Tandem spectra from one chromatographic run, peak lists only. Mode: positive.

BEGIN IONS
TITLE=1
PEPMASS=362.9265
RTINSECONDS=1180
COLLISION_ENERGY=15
112.900 510
167.828 595
172.885 786
203.055 978
207.901 553
218.864 680
251.823 999
256.837 510
283.789 850
283.892 638
318.864 872
326.805 701
348.832 638
360.893 617
END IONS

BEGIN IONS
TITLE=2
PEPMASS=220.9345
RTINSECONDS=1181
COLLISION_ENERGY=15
113.019 483
115.950 250
132.904 716
135.927 999
138.150 450
172.833 433
210.991 250
END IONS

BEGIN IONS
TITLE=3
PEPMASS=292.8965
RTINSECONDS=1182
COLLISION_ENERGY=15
155.089 785
169.086 999
181.086 571
181.124 547
187.871 714
207.877 761
208.204 543
209.876 612
225.891 785
228.886 523
232.853 500
241.107 690
250.834 690
255.938 666
END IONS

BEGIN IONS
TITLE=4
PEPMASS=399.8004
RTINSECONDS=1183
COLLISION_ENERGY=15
148.988 305
170.930 398
178.995 435
210.935 280
211.097 270
245.833 294
264.801 999
290.800 423
303.176 329
307.791 376
308.862 470
315.811 306
334.017 282
334.888 306
END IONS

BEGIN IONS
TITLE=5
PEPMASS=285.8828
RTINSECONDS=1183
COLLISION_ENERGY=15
105.067 182
130.887 145
209.871 999
209.878 351
210.269 219
210.868 144
210.885 234
211.859 390
223.855 146
225.195 239
226.906 151
227.881 329
227.888 192
238.856 146
END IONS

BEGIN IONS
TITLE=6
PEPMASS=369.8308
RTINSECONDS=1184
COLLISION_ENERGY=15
133.904 381
166.121 563
169.156 436
198.788 563
209.180 527
234.843 618
244.786 999
244.886 563
256.851 418
266.877 618
278.840 381
280.887 454
310.807 581
342.850 436
END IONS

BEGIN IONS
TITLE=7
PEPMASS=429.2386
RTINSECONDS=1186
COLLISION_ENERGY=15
100.048 676
136.931 553
176.089 999
207.035 492
226.909 353
229.117 538
247.118 369
255.127 369
277.834 338
278.041 400
324.823 338
343.016 569
343.189 476
394.797 615
END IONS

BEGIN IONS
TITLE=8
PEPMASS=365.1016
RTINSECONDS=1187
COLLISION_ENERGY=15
149.917 599
156.885 466
161.089 755
193.832 555
211.834 443
212.888 466
251.076 621
258.847 999
261.835 533
276.103 688
296.790 644
308.025 821
348.809 488
350.831 533
END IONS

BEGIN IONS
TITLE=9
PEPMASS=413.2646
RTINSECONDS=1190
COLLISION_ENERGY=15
144.931 611
213.993 567
249.831 538
265.803 567
266.797 858
280.776 917
305.158 771
313.829 422
319.038 407
327.814 422
339.262 407
355.794 548
355.802 999
408.127 553
END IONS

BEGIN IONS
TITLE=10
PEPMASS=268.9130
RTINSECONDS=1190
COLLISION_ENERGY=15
144.084 422
194.871 533
205.863 577
206.902 333
208.901 422
209.873 679
209.878 663
210.880 511
227.888 999
228.893 422
236.840 599
251.867 599
252.084 422
261.146 533
END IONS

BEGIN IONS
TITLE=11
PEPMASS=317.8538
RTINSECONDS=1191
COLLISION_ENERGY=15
125.166 999
136.119 648
186.914 513
188.938 945
189.869 540
230.831 648
230.880 621
234.848 567
239.845 567
254.875 540
258.897 540
264.874 729
279.834 837
281.830 756
END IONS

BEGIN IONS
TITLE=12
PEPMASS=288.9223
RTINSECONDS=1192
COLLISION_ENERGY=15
128.874 408
128.884 377
135.093 436
148.062 361
150.839 612
159.032 517
168.875 440
171.861 440
199.882 424
210.874 999
212.840 581
227.002 440
252.896 502
274.840 534
END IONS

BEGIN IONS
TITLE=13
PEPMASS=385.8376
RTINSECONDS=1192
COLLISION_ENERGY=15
137.038 636
175.880 618
254.846 999
256.854 818
287.838 509
296.818 509
298.804 581
304.083 509
308.771 818
316.297 545
334.792 672
336.198 636
353.787 690
368.827 726
END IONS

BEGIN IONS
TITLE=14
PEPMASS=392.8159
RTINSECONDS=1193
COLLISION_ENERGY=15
134.099 819
195.890 779
208.838 480
209.090 460
212.824 460
229.801 500
240.886 719
244.793 999
248.836 500
262.869 948
271.108 639
285.802 460
290.295 859
350.782 579
END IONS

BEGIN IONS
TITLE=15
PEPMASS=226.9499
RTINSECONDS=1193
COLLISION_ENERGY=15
114.837 437
179.712 999
END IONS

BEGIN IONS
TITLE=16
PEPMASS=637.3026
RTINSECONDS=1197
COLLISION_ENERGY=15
302.211 474
375.205 491
375.755 677
388.805 491
450.195 508
488.870 542
490.786 491
501.716 474
523.721 626
534.712 999
546.968 576
563.092 542
592.684 830
624.556 508
END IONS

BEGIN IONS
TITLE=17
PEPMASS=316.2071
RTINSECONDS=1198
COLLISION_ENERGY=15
132.985 368
140.957 592
156.012 314
171.858 351
175.836 611
188.858 462
201.979 424
215.821 999
218.864 407
248.886 444
251.849 426
252.895 296
259.824 333
264.874 462
END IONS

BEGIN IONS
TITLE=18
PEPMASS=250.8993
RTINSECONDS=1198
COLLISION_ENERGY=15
112.135 583
150.915 624
162.073 998
170.111 791
189.786 583
200.884 749
228.871 999
END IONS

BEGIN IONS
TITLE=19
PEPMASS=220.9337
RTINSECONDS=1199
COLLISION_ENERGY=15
111.926 789
132.903 999
149.908 841
164.070 894
END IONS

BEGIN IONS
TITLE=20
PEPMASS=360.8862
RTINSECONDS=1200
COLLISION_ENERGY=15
130.063 380
162.911 287
195.113 263
200.886 287
203.057 209
205.888 178
206.899 465
208.824 201
224.910 999
229.861 248
248.942 194
251.863 209
294.900 178
332.715 194
END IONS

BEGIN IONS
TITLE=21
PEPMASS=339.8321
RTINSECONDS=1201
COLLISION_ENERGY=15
120.861 324
121.862 422
132.904 377
156.895 563
192.878 324
206.903 450
212.866 563
224.919 436
233.837 577
238.997 352
247.888 310
256.838 746
260.710 999
309.139 422
END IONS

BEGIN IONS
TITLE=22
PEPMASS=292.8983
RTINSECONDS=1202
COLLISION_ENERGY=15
116.930 428
194.220 928
204.831 880
206.901 452
216.825 571
226.799 856
228.890 761
231.860 500
233.838 452
250.845 999
251.842 476
252.839 472
258.899 547
278.829 690
END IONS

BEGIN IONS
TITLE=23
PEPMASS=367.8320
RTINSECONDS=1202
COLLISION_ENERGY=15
159.045 400
167.849 400
168.085 440
171.860 519
185.900 436
195.896 400
206.074 400
247.841 460
248.824 639
277.335 999
290.846 440
306.861 619
309.143 539
324.177 559
END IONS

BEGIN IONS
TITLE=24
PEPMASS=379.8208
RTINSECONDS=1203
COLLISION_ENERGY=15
110.074 593
172.882 813
224.916 525
251.828 440
255.850 542
257.807 491
287.832 559
289.736 796
290.817 999
291.099 440
295.839 542
311.888 542
325.146 525
335.969 491
END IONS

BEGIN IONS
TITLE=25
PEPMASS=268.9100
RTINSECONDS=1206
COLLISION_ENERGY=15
140.921 394
163.917 369
164.928 400
174.877 333
185.806 422
189.869 999
191.865 333
206.902 355
209.877 355
210.887 511
211.933 644
212.876 422
234.934 511
268.912 422
END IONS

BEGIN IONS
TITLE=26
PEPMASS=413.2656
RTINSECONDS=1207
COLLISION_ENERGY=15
112.023 796
140.066 999
232.911 500
233.832 629
251.811 574
260.202 592
274.867 684
281.808 537
322.903 518
325.817 611
327.807 944
363.708 611
366.763 629
413.264 851
END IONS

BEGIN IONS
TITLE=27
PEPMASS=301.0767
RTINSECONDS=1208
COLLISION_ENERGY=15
134.940 452
147.957 547
183.826 547
191.864 380
193.875 593
193.881 391
197.135 547
209.869 999
215.838 619
223.832 999
248.819 523
263.884 714
282.840 452
282.874 785
END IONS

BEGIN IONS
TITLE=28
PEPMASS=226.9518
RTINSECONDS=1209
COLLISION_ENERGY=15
122.995 999
128.923 220
132.907 206
133.913 353
134.099 309
167.083 397
167.876 220
175.013 250
190.870 323
215.076 573
END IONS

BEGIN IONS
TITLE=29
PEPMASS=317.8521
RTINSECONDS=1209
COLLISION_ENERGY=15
114.919 423
153.999 305
157.891 322
172.868 356
175.828 356
186.881 339
214.835 677
218.870 559
229.860 508
250.841 372
254.875 423
260.817 999
287.774 440
301.839 390
END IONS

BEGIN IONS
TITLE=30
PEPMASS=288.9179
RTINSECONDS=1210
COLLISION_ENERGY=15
104.957 490
132.906 698
198.863 434
200.896 867
202.877 792
210.875 528
212.868 659
226.861 565
229.847 679
229.876 848
232.905 528
243.924 565
249.835 452
251.901 999
END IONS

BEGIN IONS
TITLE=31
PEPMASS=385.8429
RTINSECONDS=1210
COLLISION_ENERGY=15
134.846 550
219.839 775
229.163 632
230.866 616
234.033 958
254.844 836
256.844 816
265.794 897
292.213 652
319.857 812
341.834 550
342.097 652
343.207 999
371.822 489
END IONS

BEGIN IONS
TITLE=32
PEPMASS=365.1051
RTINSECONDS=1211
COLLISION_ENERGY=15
152.052 728
183.906 901
206.850 975
228.863 804
229.867 999
248.841 755
250.851 755
296.798 926
305.044 755
309.786 776
309.795 811
313.809 877
327.855 901
365.109 755
END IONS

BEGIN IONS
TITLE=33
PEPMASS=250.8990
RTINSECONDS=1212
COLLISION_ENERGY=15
120.893 799
143.041 759
157.901 599
168.928 959
175.091 999
182.799 599
195.113 719
199.187 719
END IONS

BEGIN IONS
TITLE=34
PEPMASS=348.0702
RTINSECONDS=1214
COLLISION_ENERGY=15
136.062 999
175.040 359
204.836 412
220.827 517
229.865 412
248.828 639
249.313 333
249.838 323
258.832 324
258.850 368
267.845 464
277.798 307
283.185 587
311.744 386
END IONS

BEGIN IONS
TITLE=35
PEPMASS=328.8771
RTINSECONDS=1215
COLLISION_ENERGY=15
158.928 576
197.832 348
202.834 369
212.850 413
217.844 445
249.835 764
252.832 445
267.846 428
269.834 667
269.847 473
287.851 999
289.837 369
290.851 695
324.890 413
END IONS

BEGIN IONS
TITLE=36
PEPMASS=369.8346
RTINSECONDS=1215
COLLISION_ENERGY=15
106.056 500
126.947 333
140.962 361
176.053 500
178.911 375
231.101 500
249.069 999
249.838 569
264.796 375
270.852 555
271.790 458
307.837 333
329.868 527
354.954 430
END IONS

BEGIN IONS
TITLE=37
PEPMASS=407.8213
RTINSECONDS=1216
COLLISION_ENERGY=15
133.080 344
172.862 336
234.927 312
243.816 256
256.064 312
259.756 392
264.802 440
283.868 280
292.799 280
299.806 264
302.809 280
313.291 999
326.799 512
374.374 264
END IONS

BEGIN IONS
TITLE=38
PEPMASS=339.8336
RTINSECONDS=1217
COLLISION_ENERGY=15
164.013 999
173.936 604
180.921 790
190.054 604
190.839 581
200.879 767
206.898 837
214.818 648
235.869 767
264.805 604
270.777 651
276.829 627
287.213 697
296.925 743
END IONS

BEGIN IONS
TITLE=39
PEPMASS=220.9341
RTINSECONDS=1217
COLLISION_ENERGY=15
114.928 973
132.899 999
136.084 486
149.908 486
151.923 556
END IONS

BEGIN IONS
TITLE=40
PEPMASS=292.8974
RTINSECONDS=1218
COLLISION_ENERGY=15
128.894 284
133.972 321
134.945 333
156.892 296
164.793 333
167.861 382
203.851 345
209.872 999
211.891 419
226.207 333
234.817 518
250.841 296
252.842 345
268.046 691
END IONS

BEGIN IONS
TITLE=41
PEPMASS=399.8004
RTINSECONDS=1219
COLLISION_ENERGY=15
160.941 631
175.856 614
242.868 508
246.256 491
248.831 631
248.930 579
254.848 631
267.849 683
282.859 999
300.801 631
313.827 614
315.293 999
335.817 508
347.814 648
END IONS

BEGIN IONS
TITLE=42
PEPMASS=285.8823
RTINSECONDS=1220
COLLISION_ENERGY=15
144.871 142
164.994 161
189.877 230
192.868 194
195.907 225
209.870 790
209.875 999
210.875 303
211.867 173
212.870 395
227.885 267
229.866 330
229.873 172
281.943 198
END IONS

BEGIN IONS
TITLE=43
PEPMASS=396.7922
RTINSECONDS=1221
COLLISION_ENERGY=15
188.889 539
192.908 599
258.058 619
274.808 659
288.781 659
313.813 539
314.760 559
326.720 619
332.793 559
333.828 679
335.785 679
351.831 719
354.811 999
361.789 639
END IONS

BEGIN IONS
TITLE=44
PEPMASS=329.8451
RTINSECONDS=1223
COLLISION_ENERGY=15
121.035 607
140.921 999
194.025 612
200.836 693
209.834 612
210.877 673
212.033 714
217.846 652
223.818 612
231.835 673
232.827 693
269.844 591
270.848 693
290.850 612
END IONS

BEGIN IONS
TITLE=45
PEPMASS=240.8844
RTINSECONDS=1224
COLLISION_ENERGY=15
105.069 510
184.935 999
190.890 340
199.051 468
END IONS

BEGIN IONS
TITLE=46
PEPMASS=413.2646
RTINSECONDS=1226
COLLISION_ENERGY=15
157.172 543
220.008 736
228.850 561
263.804 666
264.800 736
265.805 841
267.806 666
281.804 701
290.790 648
301.796 543
325.798 736
363.116 666
381.828 596
413.263 999
END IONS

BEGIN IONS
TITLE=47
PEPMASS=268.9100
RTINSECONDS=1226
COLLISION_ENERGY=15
127.885 406
154.074 508
186.919 542
197.978 356
200.950 440
204.906 440
205.078 423
206.904 372
209.876 390
211.218 423
211.881 457
227.892 338
228.892 356
246.904 999
END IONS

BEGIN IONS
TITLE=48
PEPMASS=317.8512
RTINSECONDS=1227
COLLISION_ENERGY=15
144.929 767
162.906 534
164.870 529
174.879 720
180.895 976
184.933 651
191.977 767
217.879 999
219.800 581
225.821 534
233.826 558
250.844 697
269.852 627
272.894 790
END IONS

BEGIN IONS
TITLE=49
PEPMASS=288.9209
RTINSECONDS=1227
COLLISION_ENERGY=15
128.870 390
132.904 865
144.924 353
171.864 451
172.864 446
190.891 451
192.868 305
208.895 353
210.872 999
211.870 487
212.872 475
239.203 353
252.899 341
266.895 414
END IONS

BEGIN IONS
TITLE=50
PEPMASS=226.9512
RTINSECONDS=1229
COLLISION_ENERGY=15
130.052 333
132.902 977
132.991 555
150.903 355
151.909 999
185.885 710
187.112 577
192.855 466
END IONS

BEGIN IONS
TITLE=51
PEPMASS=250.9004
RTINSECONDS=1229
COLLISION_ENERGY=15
126.081 208
132.902 999
133.912 178
144.868 198
151.865 258
152.919 178
166.922 197
167.915 168
174.900 178
181.917 376
186.091 258
190.855 188
194.016 198
241.113 158
END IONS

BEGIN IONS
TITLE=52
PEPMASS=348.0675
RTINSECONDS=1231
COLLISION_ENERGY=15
132.902 354
136.061 999
202.825 242
204.831 579
204.985 242
205.834 387
240.849 242
248.822 492
248.831 627
266.842 840
288.842 298
301.845 246
311.833 741
346.028 330
END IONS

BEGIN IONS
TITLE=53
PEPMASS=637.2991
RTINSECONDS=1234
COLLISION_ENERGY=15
202.134 393
247.749 753
347.858 426
388.835 459
412.766 410
448.705 999
503.789 524
504.670 540
522.314 639
527.660 377
553.802 426
590.781 622
603.615 442
619.659 672
END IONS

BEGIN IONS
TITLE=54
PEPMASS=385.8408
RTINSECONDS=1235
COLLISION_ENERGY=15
158.979 680
204.834 786
206.822 680
206.897 489
207.836 659
228.853 531
256.844 829
264.803 957
266.791 617
266.837 680
274.866 662
277.827 999
318.835 510
357.921 935
END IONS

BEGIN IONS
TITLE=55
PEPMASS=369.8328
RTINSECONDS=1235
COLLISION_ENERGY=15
209.872 482
244.796 448
249.828 672
252.828 396
264.860 637
267.845 448
269.834 396
278.815 465
286.872 999
287.846 672
288.718 706
307.857 465
309.802 517
310.854 448
END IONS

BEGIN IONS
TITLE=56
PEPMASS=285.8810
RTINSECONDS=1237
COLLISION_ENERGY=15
128.061 112
140.957 127
145.906 150
158.930 116
176.881 131
200.139 131
209.871 999
209.887 144
210.864 146
211.866 127
227.881 454
245.864 101
250.901 334
270.894 135
END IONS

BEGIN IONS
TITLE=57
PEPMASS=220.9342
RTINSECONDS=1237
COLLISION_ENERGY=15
132.906 796
143.014 356
147.909 322
151.928 372
165.918 372
182.036 999
206.082 237
END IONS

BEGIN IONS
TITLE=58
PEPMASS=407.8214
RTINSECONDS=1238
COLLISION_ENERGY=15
135.007 894
162.902 661
206.903 680
228.793 680
264.796 680
278.827 719
298.798 641
301.072 602
301.785 699
303.831 602
311.812 972
318.812 602
327.783 875
327.800 999
END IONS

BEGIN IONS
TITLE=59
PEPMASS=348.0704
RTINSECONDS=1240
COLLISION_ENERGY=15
119.036 334
136.063 792
137.062 215
204.835 999
249.831 223
249.838 326
250.092 212
252.909 212
257.818 250
267.836 250
271.839 396
283.836 282
285.921 222
308.855 201
END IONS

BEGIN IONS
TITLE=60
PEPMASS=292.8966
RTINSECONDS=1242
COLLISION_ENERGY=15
114.899 442
115.863 423
138.915 596
161.091 999
164.921 538
171.033 423
190.872 327
194.878 672
204.838 365
227.885 439
236.873 557
244.897 365
250.865 342
263.155 538
END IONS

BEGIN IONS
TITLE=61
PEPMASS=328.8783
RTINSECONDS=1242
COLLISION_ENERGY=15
181.963 350
209.871 290
249.832 285
249.837 294
250.841 360
267.845 320
269.841 849
270.840 350
270.850 320
287.851 999
288.866 340
306.860 280
310.988 290
312.765 340
END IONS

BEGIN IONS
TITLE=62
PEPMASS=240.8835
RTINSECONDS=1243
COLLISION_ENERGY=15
102.091 456
103.121 326
104.062 326
172.864 456
212.072 999
212.102 630
END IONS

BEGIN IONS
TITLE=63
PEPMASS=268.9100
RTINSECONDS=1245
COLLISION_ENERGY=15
118.919 651
122.948 604
138.915 528
140.954 743
152.905 441
187.855 534
189.868 488
195.867 674
204.902 534
209.873 915
210.884 999
213.152 604
226.009 604
231.885 604
END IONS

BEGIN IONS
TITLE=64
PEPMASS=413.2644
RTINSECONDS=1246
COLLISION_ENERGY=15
114.014 603
189.009 517
231.841 568
265.807 999
267.804 831
275.972 568
280.840 482
283.819 465
285.832 482
325.264 517
334.840 448
340.767 603
359.752 482
397.074 465
END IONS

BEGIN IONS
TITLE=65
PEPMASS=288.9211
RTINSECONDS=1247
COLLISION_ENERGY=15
132.903 963
155.928 714
168.065 532
170.869 589
172.856 535
202.896 749
209.874 500
214.242 589
214.831 571
227.882 504
229.876 999
270.114 642
282.763 393
282.834 535
END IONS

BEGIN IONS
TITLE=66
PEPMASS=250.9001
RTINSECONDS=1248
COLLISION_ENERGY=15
115.864 310
119.048 310
122.950 258
129.168 637
132.903 999
133.910 982
134.917 551
167.915 568
171.880 344
176.931 327
188.832 327
191.919 310
199.178 482
235.878 448
END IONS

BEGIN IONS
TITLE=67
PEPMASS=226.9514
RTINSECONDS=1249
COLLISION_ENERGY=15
130.909 533
132.902 509
134.093 999
134.099 860
142.065 654
142.078 388
148.909 896
149.905 964
151.926 533
156.892 872
169.869 385
185.058 436
185.094 605
187.102 533
END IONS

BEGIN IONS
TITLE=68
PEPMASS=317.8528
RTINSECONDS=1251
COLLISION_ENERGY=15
100.993 864
137.007 513
157.024 945
163.081 648
182.068 999
198.832 702
206.871 540
209.831 432
211.853 486
233.826 567
259.843 567
264.119 432
275.088 459
303.862 540
END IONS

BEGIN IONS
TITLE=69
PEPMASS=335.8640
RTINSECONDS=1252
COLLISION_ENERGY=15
130.063 704
133.985 704
164.930 954
169.867 772
171.863 795
180.897 749
186.911 818
189.839 847
190.852 590
233.858 772
278.837 636
281.107 772
294.829 704
328.795 999
END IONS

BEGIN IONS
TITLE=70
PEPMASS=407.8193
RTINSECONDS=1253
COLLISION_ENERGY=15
193.092 441
214.025 363
224.902 466
244.959 519
259.757 558
259.819 363
261.778 400
264.796 999
312.835 415
326.791 597
326.799 619
343.813 421
353.861 558
373.795 441
END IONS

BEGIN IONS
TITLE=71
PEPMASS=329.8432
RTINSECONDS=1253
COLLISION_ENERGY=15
119.036 231
179.933 281
217.842 430
248.830 325
249.825 249
249.831 999
253.831 231
265.834 237
268.881 314
269.842 231
271.852 310
287.853 226
289.846 352
290.860 220
END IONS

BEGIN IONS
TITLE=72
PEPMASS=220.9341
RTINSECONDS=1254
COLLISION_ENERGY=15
132.906 999
133.900 999
133.911 937
174.330 937
END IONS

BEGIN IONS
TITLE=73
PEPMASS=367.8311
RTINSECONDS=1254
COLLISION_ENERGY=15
116.932 720
183.006 999
187.848 726
189.830 726
191.891 848
244.793 726
248.875 757
249.852 696
250.875 696
264.825 878
274.841 818
278.929 818
292.806 908
297.873 787
END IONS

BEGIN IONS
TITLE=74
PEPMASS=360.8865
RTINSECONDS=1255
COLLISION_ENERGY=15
121.930 383
136.966 602
170.062 315
170.907 397
178.065 561
206.902 520
224.910 999
227.859 370
230.881 315
243.151 370
262.801 410
283.818 370
284.810 479
285.184 383
END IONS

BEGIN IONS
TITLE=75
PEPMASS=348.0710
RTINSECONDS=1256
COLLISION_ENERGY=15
132.903 276
136.060 314
136.065 142
158.907 138
165.147 155
204.831 999
204.840 160
220.097 151
222.836 152
222.842 250
247.835 138
253.834 155
289.072 184
293.819 184
END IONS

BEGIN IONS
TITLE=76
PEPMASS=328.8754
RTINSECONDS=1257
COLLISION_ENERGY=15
127.886 295
140.918 460
150.916 235
190.903 269
232.832 842
249.830 459
249.837 627
252.837 417
253.829 330
269.842 313
270.855 295
287.850 999
288.848 243
305.747 261
END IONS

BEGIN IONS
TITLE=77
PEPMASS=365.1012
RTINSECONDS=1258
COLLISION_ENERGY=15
144.910 556
152.999 883
184.891 511
204.832 604
228.899 651
236.073 743
258.846 767
262.866 743
289.834 862
300.845 604
301.802 511
303.810 651
309.796 929
346.852 999
END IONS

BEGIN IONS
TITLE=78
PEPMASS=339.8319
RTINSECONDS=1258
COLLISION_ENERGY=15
127.891 268
134.920 339
171.858 790
190.840 356
191.849 301
198.046 537
204.840 328
225.911 328
234.839 343
236.833 701
237.809 418
241.030 999
277.825 671
311.823 507
END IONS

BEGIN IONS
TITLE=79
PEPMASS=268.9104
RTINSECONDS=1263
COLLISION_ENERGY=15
116.935 795
127.057 568
132.920 885
136.064 590
139.874 590
141.865 636
167.089 885
171.861 613
192.877 704
209.872 999
210.880 675
211.112 840
211.872 611
212.866 931
END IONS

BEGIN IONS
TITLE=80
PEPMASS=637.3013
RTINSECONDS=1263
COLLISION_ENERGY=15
227.967 656
315.816 999
320.865 593
368.883 593
399.939 812
411.710 593
441.705 718
448.222 687
480.708 593
480.800 780
482.786 593
500.243 656
532.732 718
546.700 687
END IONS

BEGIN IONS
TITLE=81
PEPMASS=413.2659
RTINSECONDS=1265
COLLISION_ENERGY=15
177.091 462
187.871 555
205.830 592
214.209 462
246.769 943
265.812 647
281.859 999
302.812 481
302.829 906
327.807 833
351.798 647
372.838 518
375.797 574
378.780 851
END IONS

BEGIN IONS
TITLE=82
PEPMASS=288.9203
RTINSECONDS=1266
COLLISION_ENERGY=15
151.054 456
162.903 806
171.856 403
172.862 727
184.898 491
190.868 561
208.901 631
212.872 755
229.875 999
232.900 438
238.873 614
243.052 543
255.878 508
269.806 561
END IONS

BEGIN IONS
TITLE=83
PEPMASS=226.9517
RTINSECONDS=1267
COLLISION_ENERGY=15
100.076 999
111.894 464
114.959 500
132.899 332
132.904 724
133.911 482
150.099 339
152.917 357
156.887 321
162.934 535
167.920 392
174.105 731
185.884 945
187.948 446
END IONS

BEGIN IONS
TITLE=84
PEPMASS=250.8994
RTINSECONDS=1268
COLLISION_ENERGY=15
132.999 676
158.977 617
160.931 588
168.811 617
170.060 999
178.081 735
178.915 823
186.882 911
189.840 588
194.908 588
201.002 646
222.881 470
226.801 470
234.868 529
END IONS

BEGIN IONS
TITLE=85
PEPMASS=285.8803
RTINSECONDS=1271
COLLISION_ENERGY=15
158.896 85
162.937 113
192.872 110
209.871 999
210.875 176
210.881 283
211.870 138
213.872 117
227.885 351
228.896 99
229.885 98
249.865 92
250.896 184
269.947 138
END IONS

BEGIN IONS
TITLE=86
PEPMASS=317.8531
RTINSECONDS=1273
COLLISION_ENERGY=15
127.864 539
152.082 460
168.926 639
170.867 440
188.875 599
191.861 480
212.866 440
215.881 859
233.839 999
234.817 460
252.832 579
255.847 460
273.733 440
290.134 959
END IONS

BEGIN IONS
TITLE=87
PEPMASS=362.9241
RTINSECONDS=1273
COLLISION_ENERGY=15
129.136 731
140.962 999
151.926 553
189.935 571
191.982 874
218.847 571
218.886 624
223.091 820
239.805 553
242.869 606
263.808 571
278.813 571
283.801 660
301.805 642
END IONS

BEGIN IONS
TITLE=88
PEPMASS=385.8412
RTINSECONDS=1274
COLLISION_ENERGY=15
196.837 305
210.887 305
251.852 513
254.848 694
284.822 444
286.786 347
292.888 319
298.802 943
323.827 389
326.834 402
340.772 416
342.049 319
352.749 402
354.820 999
END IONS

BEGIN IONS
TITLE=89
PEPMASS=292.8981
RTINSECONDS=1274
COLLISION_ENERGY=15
182.860 576
191.848 679
204.838 999
209.873 945
209.887 458
210.882 576
211.841 739
211.884 443
214.034 606
232.853 429
232.912 488
234.833 636
234.904 473
251.914 399
END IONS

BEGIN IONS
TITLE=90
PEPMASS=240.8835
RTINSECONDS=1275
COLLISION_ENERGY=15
131.873 358
140.909 283
141.990 283
147.878 471
180.917 283
194.954 302
199.854 471
201.165 999
216.883 396
END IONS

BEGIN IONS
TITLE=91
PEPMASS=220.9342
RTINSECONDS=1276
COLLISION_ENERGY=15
111.894 451
128.060 169
132.902 999
132.968 169
133.911 226
134.892 237
136.021 226
143.077 440
149.907 169
151.922 260
157.864 440
159.093 237
167.920 224
189.023 282
END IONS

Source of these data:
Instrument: Waters SYNAPT G2-S
